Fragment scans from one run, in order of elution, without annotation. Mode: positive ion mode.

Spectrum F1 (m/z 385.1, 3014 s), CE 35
194.9:38 255.1:52 258.9:156 265.1:132 277.0:497 294.9:972 306.9:53 325.0:613 330.9:45 337.1:79 338.9:48 349.0:451 366.4:397 367.2:999

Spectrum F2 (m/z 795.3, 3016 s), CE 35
449.3:26 601.2:200 633.0:97 640.4:175 672.3:305 762.6:79 763.4:999

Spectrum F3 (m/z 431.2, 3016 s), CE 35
218.9:128 222.9:51 230.1:76 234.1:999 235.1:199 247.1:74 353.0:48 383.2:382 399.3:85 401.2:258 412.6:92 413.3:157 416.2:65 417.1:48

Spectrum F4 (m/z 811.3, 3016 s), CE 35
475.2:118 507.3:86 514.2:72 599.3:87 617.2:781 631.5:119 644.3:72 649.1:998 658.3:230 676.2:122 725.9:59 779.2:999 793.2:185 796.7:156

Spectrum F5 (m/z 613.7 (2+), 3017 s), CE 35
227.4:220 252.2:347 433.5:303 494.3:331 511.2:228 547.9:739 582.3:447 587.1:232 592.2:213 595.3:268 596.3:999 605.1:298 820.6:388 1038.8:291

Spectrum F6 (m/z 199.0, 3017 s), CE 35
68.9:430 80.9:453 82.7:999 92.9:361 95.0:457 96.9:945 99.9:245 107.0:570 111.0:371 113.9:264 120.9:531 128.0:272 158.0:609 181.1:432

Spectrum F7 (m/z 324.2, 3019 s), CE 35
212.1:31 268.1:999

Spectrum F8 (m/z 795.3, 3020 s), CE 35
478.3:20 601.2:151 632.5:27 633.3:44 640.4:67 672.2:115 763.3:999

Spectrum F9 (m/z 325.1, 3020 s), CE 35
212.0:36 268.2:999 269.2:200 288.9:54 307.2:20

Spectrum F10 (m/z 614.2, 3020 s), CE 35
307.4:999 333.1:286 411.9:313 452.4:414 455.2:322 473.4:265 505.5:559 568.3:395 570.6:414 577.9:280 584.3:482 592.0:467 595.8:347 605.9:352

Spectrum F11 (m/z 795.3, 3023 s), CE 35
601.3:47 602.3:52 633.4:22 640.3:35 641.4:43 672.4:56 673.4:40 763.3:963 764.3:999

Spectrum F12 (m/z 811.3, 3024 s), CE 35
482.4:74 496.0:64 514.1:271 526.5:115 617.2:479 631.3:208 641.3:73 649.3:999 656.2:83 674.5:103 688.2:107 761.3:223 779.3:513 793.2:504

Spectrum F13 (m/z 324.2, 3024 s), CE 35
212.1:26 268.1:999

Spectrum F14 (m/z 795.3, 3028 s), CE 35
601.3:45 640.3:28 672.3:51 763.3:999 764.4:348

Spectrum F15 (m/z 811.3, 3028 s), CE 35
267.3:44 507.4:49 526.1:152 616.5:87 617.3:290 631.2:246 649.2:999 688.1:70 730.2:51 761.3:65 778.0:58 779.3:442 792.6:104 793.5:192

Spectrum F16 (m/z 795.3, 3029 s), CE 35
602.3:52 603.3:22 641.3:31 673.3:42 674.3:24 764.3:999 765.4:753

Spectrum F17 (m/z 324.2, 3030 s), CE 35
212.0:39 268.1:999

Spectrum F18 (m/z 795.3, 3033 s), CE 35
601.3:44 602.4:22 640.3:32 672.3:53 763.3:999 764.3:406

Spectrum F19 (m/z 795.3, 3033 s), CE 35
601.2:24 602.3:39 603.4:23 641.4:31 642.4:21 673.3:67 674.3:26 763.5:109 764.4:999 765.3:949

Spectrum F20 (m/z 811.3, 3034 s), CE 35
526.1:200 527.8:161 573.4:164 617.3:168 618.4:298 631.3:170 649.2:999 650.4:608 688.3:193 761.6:231 779.2:629 780.4:414 793.2:348 794.2:395

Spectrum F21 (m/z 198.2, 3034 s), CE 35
68.9:445 80.8:386 82.9:783 85.9:205 92.9:440 95.0:475 97.0:999 100.0:381 107.0:559 111.0:380 113.9:213 121.0:416 128.1:304 180.0:206

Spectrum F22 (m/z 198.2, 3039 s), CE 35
68.9:418 80.9:436 82.9:999 92.9:379 94.9:437 97.0:883 99.9:381 106.9:537 111.0:312 114.0:308 121.0:444 125.0:258 128.0:250 180.1:298

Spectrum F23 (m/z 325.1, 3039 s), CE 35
212.0:32 268.1:999 269.2:187 289.0:51 307.1:28

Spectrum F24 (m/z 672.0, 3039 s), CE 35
283.5:387 311.3:431 431.9:972 449.3:449 489.4:701 507.6:384 525.6:999 630.2:426 635.0:397 640.3:733 643.2:973 653.4:813 654.6:780 655.4:424

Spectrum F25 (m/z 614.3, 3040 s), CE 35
351.2:127 383.4:154 473.3:208 500.3:426 507.3:300 516.4:302 541.4:143 549.8:208 567.7:190 578.1:260 595.4:471 596.4:999 597.5:142 605.6:278

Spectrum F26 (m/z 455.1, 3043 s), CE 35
349.2:158 361.2:999

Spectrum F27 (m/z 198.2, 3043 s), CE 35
68.9:456 78.9:190 80.9:495 82.8:999 85.9:203 92.9:374 94.9:523 96.8:906 99.8:367 107.0:447 111.0:303 114.0:238 121.1:475 180.1:267

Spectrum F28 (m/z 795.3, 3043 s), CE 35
460.3:31 601.4:60 633.2:43 640.3:51 672.3:80 762.9:183 763.5:999

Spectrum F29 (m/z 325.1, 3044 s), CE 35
212.1:33 268.1:999 269.2:216 288.8:59 307.2:35

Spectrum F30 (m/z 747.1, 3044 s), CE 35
413.3:327 417.4:229 506.9:224 536.8:291 585.3:247 598.3:210 626.6:117 667.9:280 701.2:344 703.5:111 708.2:999 711.2:111 719.4:404 729.2:193

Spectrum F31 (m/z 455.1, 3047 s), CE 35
349.1:195 361.1:999

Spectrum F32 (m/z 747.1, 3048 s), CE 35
357.1:392 411.1:543 438.1:441 557.5:436 584.5:671 585.4:999 607.4:418 611.2:437 653.4:380 669.2:716 701.7:449 724.6:506 728.3:448 729.4:751

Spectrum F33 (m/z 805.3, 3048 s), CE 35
478.4:51 490.2:35 522.4:943 611.4:97 643.2:960 644.6:31 652.3:126 653.3:25 684.3:999 684.9:34 737.2:50 773.2:603

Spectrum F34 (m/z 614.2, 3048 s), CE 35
293.0:155 341.8:402 355.1:179 438.8:161 455.2:161 483.4:192 526.2:148 563.6:165 573.1:361 576.3:711 578.1:321 595.8:277 596.6:999 605.6:298

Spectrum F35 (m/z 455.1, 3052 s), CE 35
349.1:180 361.1:999

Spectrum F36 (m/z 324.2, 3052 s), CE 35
212.1:36 268.1:999

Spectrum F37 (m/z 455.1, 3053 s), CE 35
349.1:55 350.3:203 361.2:304 362.2:999 438.2:20

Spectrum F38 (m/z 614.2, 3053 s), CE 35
235.2:410 241.4:307 303.2:299 353.1:312 409.5:999 457.2:306 466.4:276 535.2:419 555.3:613 568.2:607 568.9:513 596.1:776 596.8:250 606.2:444

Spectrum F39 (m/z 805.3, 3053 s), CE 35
458.1:48 522.3:913 527.3:58 611.3:199 643.3:999 652.3:116 662.5:56 684.4:974 707.7:61 737.7:80 773.2:567 787.3:70 794.9:53 796.7:51

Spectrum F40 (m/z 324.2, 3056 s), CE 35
212.1:33 268.2:999

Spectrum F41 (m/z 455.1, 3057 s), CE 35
349.1:70 350.1:145 361.2:326 362.2:999

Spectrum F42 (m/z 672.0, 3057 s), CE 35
306.9:648 397.3:381 411.3:251 436.5:876 479.5:419 483.1:400 492.0:476 492.7:573 526.2:276 579.4:504 626.5:787 636.0:267 653.4:999 654.3:324

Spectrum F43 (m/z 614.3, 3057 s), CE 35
283.3:149 434.0:168 461.5:164 494.0:261 511.5:168 519.2:215 566.0:261 567.6:999 569.0:227 578.6:462 586.9:181 593.1:156 596.0:918 597.2:329

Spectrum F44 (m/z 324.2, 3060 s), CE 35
212.0:32 268.1:999

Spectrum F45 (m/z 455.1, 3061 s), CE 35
349.3:80 350.3:167 361.2:334 362.2:999

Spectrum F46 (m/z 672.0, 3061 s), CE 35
354.1:632 373.0:706 392.1:999 459.5:472 473.6:329 539.2:461 567.4:549 584.1:537 598.2:524 611.5:497 636.0:542 637.2:489 650.5:725 654.3:639

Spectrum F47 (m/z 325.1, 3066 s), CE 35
212.1:35 268.2:999 269.2:207 289.0:43 307.2:29

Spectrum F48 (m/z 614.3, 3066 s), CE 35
291.2:241 301.1:228 329.1:235 342.2:357 358.1:197 387.2:571 397.1:249 452.2:204 455.2:324 467.5:193 514.5:186 567.9:395 578.0:187 596.1:999

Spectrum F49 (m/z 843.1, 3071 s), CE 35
630.3:196 680.2:209 681.0:373 690.4:301 717.3:251 719.0:674 723.4:297 730.0:714 733.5:322 748.2:999 783.5:350 809.6:216 810.4:369 820.5:325

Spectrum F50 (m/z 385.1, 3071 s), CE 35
194.9:35 259.0:154 267.3:35 277.0:311 295.0:789 307.0:69 311.3:57 324.6:104 325.2:558 327.3:38 336.9:67 343.9:38 349.0:483 367.0:999

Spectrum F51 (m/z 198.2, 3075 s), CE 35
69.0:391 71.9:263 78.9:264 80.8:310 82.9:918 92.9:276 94.9:407 96.9:999 106.8:590 110.9:392 114.0:254 121.0:503 128.1:266 180.1:312

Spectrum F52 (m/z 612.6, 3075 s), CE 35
214.3:287 283.0:249 329.3:299 451.4:244 467.6:475 523.3:615 526.6:725 542.5:574 570.4:365 581.4:472 588.1:336 594.2:723 595.2:999 606.1:246

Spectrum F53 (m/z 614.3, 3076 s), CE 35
379.5:185 401.4:225 437.4:233 452.3:255 535.2:200 539.1:228 544.9:575 554.8:198 574.3:340 577.9:685 580.0:179 582.2:350 595.9:999 597.2:304

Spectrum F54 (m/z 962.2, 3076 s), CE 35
858.8:416 927.4:440 943.8:999

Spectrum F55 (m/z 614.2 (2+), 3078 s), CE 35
441.3:598 465.3:254 470.3:630 471.3:350 513.2:548 524.3:286 538.0:648 559.0:261 567.9:381 569.0:571 577.6:639 591.6:999 596.8:966 638.4:981

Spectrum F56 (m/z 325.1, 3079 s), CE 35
212.0:32 268.1:999 269.2:194 271.1:24 288.9:57 307.3:35

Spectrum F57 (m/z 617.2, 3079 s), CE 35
251.1:25 301.2:67 349.1:170 361.4:29 449.3:34 455.2:999 465.3:25 479.4:67 485.2:34 560.1:71 563.4:48 571.2:37 581.5:47 599.1:184

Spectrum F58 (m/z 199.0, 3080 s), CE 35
68.8:435 71.9:228 80.8:551 82.9:999 92.9:380 94.9:399 97.0:799 99.9:280 107.0:472 111.0:390 114.0:277 121.0:503 158.0:644 181.0:335

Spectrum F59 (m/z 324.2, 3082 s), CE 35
212.1:31 268.2:999

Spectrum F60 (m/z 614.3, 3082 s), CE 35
175.2:256 307.4:386 323.4:157 358.8:321 381.5:137 420.0:216 449.0:240 505.4:272 542.2:200 563.4:568 568.1:287 595.4:329 596.3:999 597.7:209

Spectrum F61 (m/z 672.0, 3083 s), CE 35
413.3:192 444.3:483 449.1:200 480.9:343 522.2:360 565.5:215 611.5:134 624.7:166 628.9:194 635.6:186 641.9:207 653.1:293 653.9:999 655.3:134

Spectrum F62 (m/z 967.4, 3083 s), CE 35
637.5:157 771.4:90 815.2:334 846.4:88 949.4:999

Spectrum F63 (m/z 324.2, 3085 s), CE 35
212.0:36 268.1:999

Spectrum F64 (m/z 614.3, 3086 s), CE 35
305.3:311 307.6:258 335.6:473 399.3:530 434.2:537 438.4:328 514.8:639 538.0:282 540.4:357 554.1:659 568.4:999 570.8:939 582.4:378 596.7:364

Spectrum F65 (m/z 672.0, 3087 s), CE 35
276.9:373 305.3:289 354.2:550 417.5:275 491.4:370 536.2:320 540.4:347 550.2:226 574.2:252 634.8:999 639.2:377 653.8:633 663.1:350 671.6:275

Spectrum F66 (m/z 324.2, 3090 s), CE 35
212.0:35 268.2:999

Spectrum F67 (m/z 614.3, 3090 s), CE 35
265.2:647 307.6:639 387.1:379 443.8:363 452.2:480 525.6:282 553.9:378 564.1:493 568.0:518 578.8:444 594.0:769 595.5:340 596.5:999 605.4:890

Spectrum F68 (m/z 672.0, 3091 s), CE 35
407.3:222 444.4:527 509.3:450 511.1:308 539.5:296 543.1:193 574.6:247 589.4:185 622.6:185 630.2:225 631.1:197 653.3:495 654.4:743 663.5:999

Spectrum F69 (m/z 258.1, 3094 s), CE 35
83.9:28 130.0:23 174.1:117 175.0:428 210.0:26 211.0:799 212.1:999 214.0:592 228.1:53 230.1:25 240.1:47

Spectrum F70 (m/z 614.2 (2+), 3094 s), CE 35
258.3:269 315.4:253 353.2:191 411.2:230 451.3:205 457.8:198 539.7:194 560.6:251 568.0:213 568.8:373 569.8:230 589.9:246 596.3:999 672.9:437

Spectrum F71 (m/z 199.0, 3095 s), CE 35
68.9:374 80.8:511 83.0:966 92.9:515 95.0:414 96.9:999 99.9:280 106.9:544 110.9:385 113.9:292 121.0:438 128.0:312 157.9:710 181.0:393

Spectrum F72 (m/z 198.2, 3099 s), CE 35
68.9:413 78.9:205 80.9:509 82.9:999 92.9:368 94.9:397 96.9:715 99.9:282 106.9:483 110.9:350 114.1:268 120.9:460 128.0:291 180.0:284

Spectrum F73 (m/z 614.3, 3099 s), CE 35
349.2:465 356.7:229 425.2:186 433.8:224 439.1:230 510.1:389 547.2:361 550.5:250 571.2:315 578.7:282 584.3:231 596.0:999 596.9:230 604.7:684

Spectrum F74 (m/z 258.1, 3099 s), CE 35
83.9:33 129.9:32 174.1:104 175.0:432 210.1:35 211.0:758 212.1:999 214.1:636 217.0:21 228.0:50 230.2:31 239.3:27 240.1:56

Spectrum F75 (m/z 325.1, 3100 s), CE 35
212.1:36 268.1:999 269.2:207 288.9:52 307.3:22

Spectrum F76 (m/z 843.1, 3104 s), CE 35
298.0:331 373.2:275 582.2:240 676.3:360 735.2:380 764.8:441 768.9:612 804.1:441 821.8:703 825.5:219 827.4:900 829.5:999 843.5:133

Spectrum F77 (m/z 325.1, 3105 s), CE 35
212.1:33 268.1:999 269.2:220 271.0:28 288.9:63 307.1:40

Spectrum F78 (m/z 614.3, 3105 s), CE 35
255.4:430 307.1:551 342.8:318 399.0:600 422.2:723 490.4:655 525.1:999 554.2:505 567.1:641 573.7:469 583.9:675 595.9:756 596.5:733 597.4:435

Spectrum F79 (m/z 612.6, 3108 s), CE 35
222.3:187 227.0:200 303.4:205 310.0:232 509.6:222 516.9:218 534.3:353 545.8:184 558.1:832 567.7:193 568.6:281 588.1:228 594.6:999 595.5:160

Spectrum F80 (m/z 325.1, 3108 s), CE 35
212.0:33 268.1:999 269.2:202 289.0:50 307.2:35

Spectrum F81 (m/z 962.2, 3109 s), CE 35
491.2:161 727.5:99 799.7:53 802.2:156 820.9:58 870.3:68 882.0:151 892.1:429 900.1:999 907.7:411 914.1:122 943.3:107 944.4:82

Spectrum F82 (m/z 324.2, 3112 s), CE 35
212.2:34 268.2:999

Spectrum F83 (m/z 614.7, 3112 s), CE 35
434.2:741 453.2:999 508.3:359 511.4:330 533.9:313 557.3:540 566.7:439 574.2:460 579.0:321 584.8:375 592.7:311 595.5:356 596.2:683 597.4:799

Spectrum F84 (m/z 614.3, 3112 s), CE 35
306.1:185 309.6:279 441.0:197 442.6:261 472.3:287 539.5:385 540.3:321 543.3:215 549.9:319 557.6:393 577.8:237 596.3:575 600.9:409 605.5:999

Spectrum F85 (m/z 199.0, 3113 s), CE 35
68.8:429 71.9:280 80.8:367 82.9:820 93.0:301 94.9:386 97.0:922 106.9:434 111.0:432 114.0:343 121.0:481 125.0:264 158.0:999 181.0:373

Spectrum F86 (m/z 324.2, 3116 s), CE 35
212.1:34 268.1:999

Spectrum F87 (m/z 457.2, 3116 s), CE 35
195.2:40 199.1:28 213.1:999 229.2:116 245.1:410 251.1:29 333.1:161 345.2:88 361.3:30 369.4:31 423.6:27 438.5:62 439.3:200 448.2:64

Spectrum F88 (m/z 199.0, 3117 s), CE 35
68.9:464 80.8:503 82.9:732 92.9:333 94.9:457 96.9:857 100.0:348 107.0:452 110.8:527 114.0:329 121.0:514 128.1:300 157.9:999 181.0:516

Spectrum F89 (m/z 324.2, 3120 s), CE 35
212.1:34 268.1:999

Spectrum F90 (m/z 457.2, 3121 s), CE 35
195.0:25 199.1:39 213.0:999 215.1:24 227.2:22 229.2:84 239.2:27 245.1:490 299.3:33 333.1:150 345.2:85 411.5:27 436.6:39 439.2:225

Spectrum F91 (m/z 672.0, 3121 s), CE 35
335.7:330 366.2:624 435.3:607 490.7:449 539.6:386 543.9:315 567.3:210 591.1:564 628.6:647 640.1:167 653.1:714 654.1:999 655.5:182 671.7:350

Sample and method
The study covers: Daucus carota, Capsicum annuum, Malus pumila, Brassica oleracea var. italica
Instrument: LTQ-FT (Thermo Fisher Scientific)
This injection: organism: Vitis sp.; tissue: flesh of fruit; isolate: KDRI2022_SE62_KP007
Title: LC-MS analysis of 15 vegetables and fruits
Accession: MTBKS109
